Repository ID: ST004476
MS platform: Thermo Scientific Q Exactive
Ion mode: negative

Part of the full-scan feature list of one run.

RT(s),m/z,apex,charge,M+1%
76,105.955,2.2e5,-,-
76,180.878,2.1e5,-,-
76,202.026,1.4e5,-,-
76,187.061,1.1e5,-,-
76,272.935,9.5e4,-,-
76,225.796,8.6e4,-,-
76,141.071,3.2e5,-,-
76,223.798,1.9e5,-,-
76,184.919,8.1e4,-,-
76,118.051,7.3e4,-,-
76,322.967,6.0e4,-,-
76,75.029,5.4e4,-,-
76,151.051,5.0e4,-,-
76,158.127,5.0e4,-,-
76,117.075,4.7e4,-,-
77,238.969,1.8e5,-,-
77,283.028,7.7e4,-,-
77,244.807,6.2e4,-,-
77,232.082,6.2e4,-,-
77,118.970,6.2e4,-,-
77,125.854,5.9e4,-,-
77,156.873,5.8e4,-,-
77,114.056,5.8e4,-,-
77,157.994,5.7e4,-,-
77,102.028,5.1e4,-,-
78,99.926,2.2e5,-,-
78,256.995,2.1e5,-,-
78,221.800,1.8e5,-,-
78,182.921,1.7e5,-,-
78,313.946,1.3e5,-,-
78,84.028,1.2e5,-,-
78,220.996,1.2e5,-,-
78,245.845,1.1e5,-,-
78,212.835,9.7e4,-,-
78,158.911,8.9e4,-,-
78,150.902,8.8e4,-,-
78,174.986,8.4e4,-,-
78,205.928,8.3e4,-,-
78,166.984,6.3e4,-,-
78,78.959,5.9e4,-,-
78,246.805,5.7e4,-,-
78,103.957,4.8e5,-,-
78,180.878,4.6e5,-,-
78,299.006,2.7e5,-,-
78,143.915,2.2e5,-,-
78,203.930,1.9e5,-,-
78,135.929,1.3e5,-,-
78,247.843,1.3e5,-,-
78,312.945,1.1e5,-,-
78,214.833,1.0e5,-,-
78,164.928,1.0e5,-,-
78,305.023,9.4e4,-,-
78,173.956,9.4e4,-,-
78,228.932,9.0e4,-,-
78,146.046,8.9e4,-,-
78,112.015,7.4e4,-,-
78,238.877,7.4e4,-,-
78,247.810,7.4e4,-,-
78,187.935,7.3e4,-,-
78,125.036,7.1e4,-,-
78,224.023,6.3e4,-,-
78,119.025,5.5e4,-,-
78,155.046,5.2e4,-,-
78,188.033,5.0e4,-,-
78,88.997,4.7e4,-,-
79,159.887,1.3e5,-,-
79,311.946,9.3e4,-,-
79,318.974,8.6e4,-,-
79,236.879,8.4e4,-,-
79,107.994,7.2e4,-,-
79,118.030,7.0e4,-,-
79,137.927,6.2e4,-,-
79,171.020,6.2e4,-,-
79,188.073,5.4e4,-,-
79,237.971,5.3e4,-,-
79,89.051,4.8e4,-,-
79,396.949,4.5e4,-,-
79,171.958,2.3e5,-,-
79,232.975,9.3e4,-,-
79,286.974,6.4e4,-,-
79,162.020,6.0e4,-,-
79,228.798,5.4e4,-,-
79,354.938,4.6e4,-,-
79,113.036,4.4e4,-,-
80,105.955,2.5e5,-,-
80,122.025,2.2e5,-,-
80,235.974,1.3e5,-,-
80,235.953,7.9e4,-,-
80,237.974,7.3e4,-,-
80,105.019,5.9e4,-,-
80,480.985,5.8e4,-,-
80,155.963,5.6e4,-,-
80,161.885,4.9e4,-,-
80,177.967,4.9e4,-,-
80,125.024,4.8e4,-,-
80,156.005,4.7e4,-,-
80,398.982,1.1e5,-,-
80,381.009,9.2e4,-,-
80,123.009,7.3e4,-,-
80,185.895,5.1e4,-,-
81,224.803,3.5e5,-,-
81,116.935,2.5e5,-,-
81,118.994,2.1e5,-,-
81,215.837,1.1e5,-,-
81,338.998,8.2e4,-,-
81,106.025,6.5e4,-,-
81,74.988,5.9e4,-,-
81,133.997,5.6e4,-,-
82,140.964,3.0e5,-,-
82,226.801,1.7e5,-,-
82,106.986,9.8e4,-,-
82,217.836,5.4e4,-,-
83,90.971,7.2e4,-,-
85,139.903,8.6e4,-,-
85,183.898,2.1e5,-,-
86,169.017,7.7e4,-,-
87,134.866,4.0e5,-,-
87,189.008,9.3e4,-,-
87,139.902,5.9e4,-,-
87,259.970,4.8e4,-,-
88,137.905,2.1e5,-,-
88,158.082,8.1e4,-,-
88,239.032,5.9e4,-,-
88,138.031,5.2e4,-,-
88,464.301,5.1e4,-,-
88,219.977,1.0e5,-,-
89,172.040,2.4e5,-,-
89,185.896,6.9e4,-,-
89,105.019,4.9e4,-,-
89,96.960,4.6e4,-,-
89,159.056,2.3e5,-,-
89,174.056,5.8e4,-,-
89,301.981,5.4e4,-,-
89,154.990,4.7e4,-,-
89,400.977,4.4e4,-,-
90,92.011,1.1e5,-,-
90,149.047,7.0e4,-,-
90,124.052,5.2e4,-,-
90,138.056,5.0e4,-,-
90,176.058,4.6e4,-,-
91,119.077,2.2e5,-,-
91,204.066,1.1e5,-,-
91,85.974,1.1e5,-,-
91,167.020,6.8e4,-,-
92,86.025,1.4e5,-,-
92,134.097,5.3e4,-,-
92,173.045,4.8e4,-,-
92,121.039,2.7e5,-,-
92,115.004,2.5e5,-,-
92,201.822,6.1e4,-,-
93,188.035,9.4e4,-,-
94,118.993,2.2e5,-,-
94,246.008,1.6e5,-,-
94,182.046,1.4e5,-,-
94,188.905,8.7e4,-,-
94,237.950,8.4e4,-,-
94,530.279,6.5e4,-,-
94,172.098,5.7e4,-,-
95,249.956,1.0e5,-,-
95,105.019,5.5e4,-,-
95,129.005,2.2e5,-,-
95,225.994,1.1e5,-,-
95,248.973,9.4e4,-,-
95,319.953,5.7e4,-,-
96,123.989,3.9e5,-,-
96,128.939,5.7e4,-,-
96,166.908,5.0e4,-,-
96,178.815,4.2e5,-,-
96,176.817,3.4e5,-,-
96,88.999,1.3e5,-,-
96,96.020,9.6e4,-,-
96,270.751,6.5e4,-,-
96,268.753,5.1e4,-,-
97,88.015,2.9e5,-,-
97,180.813,1.0e5,-,-
97,85.004,5.6e4,-,-
98,157.942,4.9e4,-,-
99,142.917,2.0e5,-,-
99,180.812,1.1e5,-,-
99,188.939,8.0e4,-,-
99,229.845,5.0e4,-,-
99,289.948,4.8e4,-,-
100,140.919,2.2e5,-,-
100,207.945,1.5e5,-,-
100,159.030,1.1e5,-,-
100,273.917,4.9e4,-,-
101,86.997,1.9e5,-,-
101,70.012,4.9e4,-,-
102,130.944,8.2e4,-,-
102,145.971,6.9e4,-,-
102,292.923,5.8e4,-,-
103,86.025,1.6e5,-,-
103,119.077,1.5e5,-,-
103,183.984,9.5e4,-,-
104,115.921,1.7e5,-,-
105,252.930,1.4e5,-,-
105,119.947,1.1e5,-,-
105,180.941,6.4e4,-,-
105,140.025,5.0e4,-,-
106,87.003,1.8e5,-,-
